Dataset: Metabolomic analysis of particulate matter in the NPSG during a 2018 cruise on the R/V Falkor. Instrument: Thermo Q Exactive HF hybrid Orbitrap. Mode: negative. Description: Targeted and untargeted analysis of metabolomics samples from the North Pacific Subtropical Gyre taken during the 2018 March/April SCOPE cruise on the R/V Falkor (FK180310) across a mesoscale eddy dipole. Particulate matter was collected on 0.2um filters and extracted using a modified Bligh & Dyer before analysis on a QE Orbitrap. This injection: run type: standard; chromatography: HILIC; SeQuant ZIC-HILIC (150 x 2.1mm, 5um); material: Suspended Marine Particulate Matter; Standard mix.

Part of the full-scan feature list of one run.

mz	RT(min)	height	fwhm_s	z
146.071	11.70	1.9e5	14	-
172.062	11.70	1.5e5	13	-
173.082	11.70	1.2e5	14	-
119.024	11.70	1.0e5	6	-
60.967	11.71	3.9e5	5	-
194.996	11.71	2.6e5	7	-
115.039	11.71	1.5e5	59	-
157.015	11.71	1.2e5	32	-
97.040	11.71	1.2e5	7	-
339.025	11.71	1.2e5	6	-
219.087	11.71	8.5e4	9	-
111.019	11.73	1.5e5	17	-
100.039	11.73	7.9e4	16	-
61.027	11.74	2.5e5	18	-
158.963	11.74	1.2e5	20	-
215.092	11.74	9.1e4	28	-
375.119	11.76	1.8e5	13	-
83.993	11.76	1.1e5	12	-
134.986	11.76	1.1e5	24	-
352.146	11.77	1.6e5	11	-
101.023	11.77	9.9e4	7	-
328.906	11.77	9.6e4	6	-
177.040	11.79	1.1e5	23	-
127.896	11.80	1.1e5	59	-
60.974	11.82	1.3e5	20	-
312.397	11.82	1.1e5	13	-
192.976	11.82	8.8e4	13	-
61.115	11.83	6.1e5	53	-
60.870	11.83	6.1e5	12	-
60.967	11.83	4.3e5	5	-
107.933	11.83	1.4e5	94	-
75.008	11.83	1.3e5	18	-
249.970	11.85	1.4e5	14	-
65.997	11.86	1.4e5	8	-
191.056	11.88	2.5e5	50	-
127.039	11.88	1.2e5	34	-
101.034	11.88	7.1e4	10	-
196.025	11.89	9.8e4	22	-
174.974	11.89	8.1e4	11	-
114.972	11.89	7.8e4	15	-
206.952	11.91	4.1e5	212	-
117.018	11.91	4.0e5	27	-
99.019	11.92	9.1e4	10	-
189.040	11.94	1.4e5	49	-
311.398	11.94	1.2e5	13	-
172.957	11.94	9.6e4	7	-
129.091	11.95	1.1e5	17	-
60.957	11.97	2.6e5	26	-
135.970	11.97	1.4e5	8	-
132.029	11.98	4.3e5	14	-
172.009	11.98	2.2e5	9	-
213.073	12.00	1.0e5	5	-
255.923	12.00	9.7e4	6	-
88.039	12.00	7.2e4	12	-
143.070	12.01	8.0e4	8	-
173.977	12.01	7.8e4	9	-
310.898	12.03	1.5e5	7	-
256.947	12.06	9.7e4	15	-
230.954	12.07	9.6e4	9	-
114.972	12.07	9.4e4	10	-
61.036	12.09	2.2e5	7	-
192.976	12.10	9.5e4	12	-
213.073	12.12	1.1e5	5	-
173.009	12.12	9.4e4	10	-
133.040	12.18	1.8e5	10	-
157.015	12.18	1.4e5	68	-
99.044	12.18	1.4e5	9	-
166.061	12.18	1.3e5	10	-
249.970	12.18	1.2e5	5	-
110.043	12.18	8.7e4	9	-
60.967	12.19	4.8e5	4	-
61.017	12.19	4.0e5	7	-
122.035	12.19	3.2e5	6	-
177.077	12.19	2.6e5	9	-
146.071	12.19	2.5e5	15	-
311.398	12.19	1.3e5	14	-
96.056	12.19	1.3e5	10	-
198.956	12.19	1.3e5	91	-
562.874	12.19	1.2e5	23	-
108.056	12.22	1.2e5	27	-
165.077	12.22	1.1e5	11	-
158.963	12.22	1.0e5	6	-
183.067	12.22	9.2e4	8	-
82.029	12.24	6.1e5	13	-
68.013	12.24	6.0e5	14	-
81.045	12.24	4.7e5	6	-
66.009	12.24	4.4e5	15	-
86.024	12.24	3.7e5	14	-
61.009	12.24	1.8e5	25	-
75.008	12.24	1.7e5	7	-
60.979	12.24	1.2e5	13	-
113.034	12.24	8.2e4	11	-
80.011	12.25	9.8e4	10	-
165.019	12.27	8.0e4	4	-
150.066	12.28	4.0e5	12	-
175.062	12.28	3.4e5	12	-
60.957	12.28	2.4e5	23	-
144.056	12.28	2.0e5	17	-
135.055	12.28	1.7e5	13	-
201.078	12.28	1.6e5	8	-
119.024	12.28	1.6e5	15	-
101.034	12.28	1.3e5	14	-
177.040	12.28	1.3e5	35	-
259.119	12.28	1.3e5	7	-
120.019	12.28	1.1e5	10	-
89.013	12.28	1.1e5	16	-
156.942	12.28	1.0e5	4	-
150.030	12.28	1.0e5	11	-
140.046	12.28	1.0e5	7	-
105.045	12.30	6.4e5	11	-
92.024	12.30	6.3e5	11	-
121.051	12.30	5.7e5	11	-
148.051	12.30	5.6e5	14	-
131.035	12.30	5.6e5	11	-
120.056	12.30	5.5e5	13	-
136.051	12.30	5.4e5	14	-
130.040	12.30	5.3e5	11	-
134.035	12.30	5.2e5	11	-
163.062	12.30	4.7e5	11	-
157.051	12.30	4.7e5	7	-
159.067	12.30	3.9e5	11	-
118.040	12.30	3.9e5	12	-
171.067	12.30	3.8e5	11	-
133.051	12.30	3.3e5	12	-
162.066	12.30	3.3e5	16	-
107.024	12.30	3.3e5	21	-
124.051	12.30	3.0e5	14	-
147.067	12.30	2.8e5	13	-
90.009	12.30	2.5e5	12	-
198.078	12.30	2.3e5	5	-
189.078	12.30	2.2e5	5	-
93.008	12.30	2.1e5	12	-
190.073	12.30	1.8e5	12	-
187.062	12.30	1.8e5	21	-
173.082	12.30	1.6e5	12	-
152.046	12.30	1.6e5	8	-
203.093	12.30	1.5e5	10	-
184.062	12.30	1.5e5	14	-
255.923	12.30	1.4e5	8	-
174.067	12.30	1.3e5	10	-
185.082	12.30	1.3e5	10	-
210.078	12.30	1.2e5	10	-
213.089	12.30	1.1e5	15	-
135.970	12.30	9.7e4	4	-
117.003	12.30	8.0e4	6	-
173.977	12.31	7.5e4	8	-
94.963	12.33	9.2e4	16	-
60.980	12.34	1.3e5	5	-
94.913	12.34	1.1e5	11	-
174.974	12.34	7.5e4	13	-
60.870	12.36	6.0e5	17	-
77.053	12.36	1.4e5	10	-
61.008	12.36	1.3e5	23	-
93.033	12.37	3.5e5	38	-
100.039	12.39	9.5e4	23	-
73.028	12.40	2.4e5	62	-
227.335	12.40	1.7e5	13	-
158.007	12.40	9.4e4	6	-
171.015	12.42	1.9e5	11	-
310.898	12.42	1.5e5	10	-
76.997	12.43	1.3e5	35	-
161.082	12.43	1.0e5	4	-
135.970	12.43	9.2e4	4	-
171.006	12.45	1.2e5	21	-
143.070	12.45	8.6e4	12	-
61.004	12.46	1.5e5	23	-
60.869	12.48	5.8e5	20	-
101.023	12.48	1.4e5	36	-
275.125	12.48	8.7e4	5	-
127.039	12.48	8.2e4	6	-
61.017	12.49	3.3e5	6	-
164.082	12.49	7.8e4	11	-
173.008	12.51	1.2e5	15	-
134.987	12.51	1.0e5	14	-
60.967	12.52	6.1e5	5	-
203.093	12.52	1.0e5	15	-
173.977	12.52	8.5e4	5	-
100.039	12.54	9.2e4	4	-
213.089	12.54	8.8e4	8	-
85.028	12.55	1.5e5	41	-
61.036	12.57	2.3e5	82	-
312.897	12.57	8.9e4	14	-
61.017	12.58	5.2e5	9	-
95.024	12.58	2.9e5	9	-
149.962	12.58	1.6e5	30	-
310.898	12.58	1.3e5	12	-
156.942	12.58	1.1e5	14	-
68.013	12.60	6.4e5	9	-
82.029	12.60	5.5e5	7	-
152.046	12.60	1.5e5	13	-
133.040	12.60	1.4e5	22	-
161.082	12.60	1.3e5	53	-
134.984	12.60	1.2e5	8	-
129.091	12.60	7.2e4	6	-
60.957	12.63	2.6e5	15	-
60.979	12.63	1.3e5	13	-
214.080	12.63	8.1e4	8	-
204.088	12.63	6.6e4	8	-
133.059	12.64	1.2e5	8	-
227.334	12.66	1.3e5	7	-
